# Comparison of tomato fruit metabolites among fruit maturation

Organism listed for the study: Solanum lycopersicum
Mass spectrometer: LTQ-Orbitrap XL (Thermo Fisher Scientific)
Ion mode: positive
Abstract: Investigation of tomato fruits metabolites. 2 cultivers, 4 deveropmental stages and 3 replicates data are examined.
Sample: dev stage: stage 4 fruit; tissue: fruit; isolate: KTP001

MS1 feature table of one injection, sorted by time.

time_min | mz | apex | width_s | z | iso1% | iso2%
3.08 | 578.229 | 5.0e4 | 10 | - | - | -
3.08 | 162.076 | 3.7e4 | 34 | - | - | -
3.13 | 326.986 | 6.1e4 | 10 | - | - | -
3.13 | 106.992 | 4.0e4 | 71 | - | - | -
3.13 | 578.413 | 3.8e4 | 18 | - | - | -
3.18 | 380.149 | 3.5e5 | 23 | 1 | 16 | 4
3.18 | 102.055 | 2.8e5 | 95 | - | - | -
3.18 | 326.978 | 6.6e4 | 21 | - | - | -
3.18 | 221.092 | 6.4e4 | 27 | - | - | -
3.18 | 109.065 | 5.0e4 | 135 | - | - | -
3.18 | 185.165 | 4.9e4 | 21 | - | - | -
3.21 | 171.149 | 3.5e5 | 180 | - | - | -
3.21 | 138.055 | 1.2e5 | 32 | - | - | -
3.21 | 325.113 | 3.8e4 | 50 | - | - | -
3.23 | 146.118 | 3.5e5 | 15 | 1 | 7 | -
3.23 | 100.112 | 1.7e5 | 15 | - | - | -
3.23 | 227.103 | 5.2e4 | 20 | - | - | -
3.23 | 110.009 | 3.6e4 | 37 | - | - | -
3.28 | 578.489 | 5.7e4 | 15 | - | - | -
3.28 | 578.401 | 4.6e4 | 18 | - | - | -
3.31 | 326.973 | 4.4e4 | 11 | - | - | -
3.31 | 578.567 | 4.0e4 | 11 | - | - | -
3.36 | 199.142 | 6.2e4 | 6 | - | - | -
3.36 | 100.076 | 5.3e4 | 26 | - | - | -
3.38 | 578.340 | 3.7e4 | 9 | - | - | -
3.41 | 326.982 | 6.0e4 | 21 | - | - | -
3.41 | 578.375 | 4.7e4 | 11 | - | - | -
3.44 | 199.139 | 7.2e4 | 26 | - | - | -
3.44 | 175.024 | 4.3e4 | 52 | - | - | -
3.44 | 152.057 | 4.2e4 | 15 | - | - | -
3.46 | 578.452 | 4.0e4 | 31 | - | - | -
3.49 | 105.070 | 3.1e5 | 6 | - | - | -
3.54 | 141.959 | 1.5e5 | 142 | - | - | -
3.56 | 125.986 | 1.1e5 | 186 | - | - | -
3.56 | 199.060 | 7.4e4 | 24 | - | - | -
3.56 | 187.097 | 7.3e4 | 178 | - | - | -
3.56 | 203.118 | 6.0e4 | 18 | - | - | -
3.56 | 578.500 | 4.1e4 | 27 | - | - | -
3.56 | 578.467 | 3.9e4 | 4 | - | - | -
3.59 | 578.479 | 4.4e4 | 9 | - | - | -
3.59 | 235.175 | 4.1e4 | 15 | - | - | -
3.64 | 158.003 | 3.3e5 | 321 | - | - | -
3.64 | 128.071 | 2.4e5 | 306 | - | - | -
3.64 | 199.142 | 6.4e4 | 10 | - | - | -
3.64 | 326.991 | 5.7e4 | 19 | - | - | -
3.64 | 578.279 | 3.7e4 | 12 | 3 | 104 | -
3.66 | 151.075 | 6.8e4 | 26 | - | - | -
3.66 | 142.086 | 5.5e4 | 20 | - | - | -
3.66 | 578.418 | 5.3e4 | 34 | - | - | -
3.66 | 179.107 | 3.7e4 | 101 | - | - | -
3.68 | 235.184 | 4.6e4 | 25 | - | - | -
3.68 | 272.095 | 4.1e4 | 14 | - | - | -
3.71 | 199.144 | 6.7e4 | 12 | - | - | -
3.74 | 105.070 | 3.4e5 | 8 | - | - | -
3.74 | 121.122 | 3.1e5 | 192 | - | - | -
3.74 | 103.112 | 1.9e5 | 185 | - | - | -
3.74 | 153.127 | 6.9e4 | 155 | - | - | -
3.76 | 227.139 | 8.3e4 | 26 | - | - | -
3.76 | 578.657 | 4.1e4 | 13 | - | - | -
3.76 | 578.513 | 3.8e4 | 43 | - | - | -
3.79 | 199.146 | 6.6e4 | 14 | - | - | -
3.79 | 578.491 | 4.3e4 | 16 | - | - | -
3.79 | 578.315 | 4.0e4 | 22 | - | - | -
3.79 | 171.138 | 3.7e4 | 20 | - | - | -
3.79 | 127.112 | 3.7e4 | 24 | - | - | -
3.82 | 311.124 | 7.2e4 | 16 | - | - | -
3.84 | 578.525 | 4.0e4 | 13 | - | - | -
3.90 | 129.127 | 5.4e4 | 52 | - | - | -
3.92 | 113.132 | 1.2e5 | 459 | - | - | -
3.95 | 181.086 | 2.1e5 | 26 | 1 | 11 | -
3.98 | 326.987 | 7.1e4 | 24 | - | - | -
3.98 | 302.106 | 4.8e4 | 18 | - | - | -
3.98 | 578.468 | 3.9e4 | 22 | - | - | -
4.00 | 199.148 | 7.2e4 | 16 | - | - | -
4.00 | 578.325 | 3.6e4 | 24 | - | - | -
4.06 | 578.534 | 4.1e4 | 18 | - | - | -
4.06 | 578.445 | 3.8e4 | 16 | - | - | -
4.09 | 134.987 | 7.1e4 | 112 | - | - | -
4.14 | 171.102 | 7.9e4 | 153 | - | - | -
4.17 | 199.149 | 6.9e4 | 17 | - | - | -
4.17 | 326.995 | 6.4e4 | 13 | - | - | -
4.17 | 232.154 | 4.3e4 | 104 | - | - | -
4.20 | 182.118 | 7.1e4 | 26 | - | - | -
4.20 | 578.161 | 4.0e4 | 10 | - | - | -
4.22 | 327.003 | 5.9e4 | 14 | - | - | -
4.22 | 436.342 | 5.1e4 | 103 | - | - | -
4.22 | 243.123 | 4.2e4 | 68 | - | - | -
4.25 | 542.201 | 3.8e4 | 16 | - | - | -
4.25 | 110.060 | 3.8e4 | 15 | - | - | -
4.28 | 336.165 | 1.0e5 | 24 | - | - | -
4.28 | 326.980 | 6.6e4 | 9 | - | - | -
4.28 | 578.339 | 4.4e4 | 16 | - | - | -
4.28 | 329.063 | 3.9e4 | 24 | - | - | -
4.28 | 440.176 | 3.7e4 | 19 | - | - | -
4.37 | 199.143 | 6.3e4 | 16 | - | - | -
4.37 | 179.070 | 4.4e4 | 58 | - | - | -
4.40 | 326.984 | 6.1e4 | 16 | - | - | -
4.43 | 578.668 | 3.5e4 | 16 | - | - | -
4.46 | 394.164 | 6.5e4 | 21 | - | - | -
4.49 | 578.728 | 3.8e4 | 12 | - | - | -
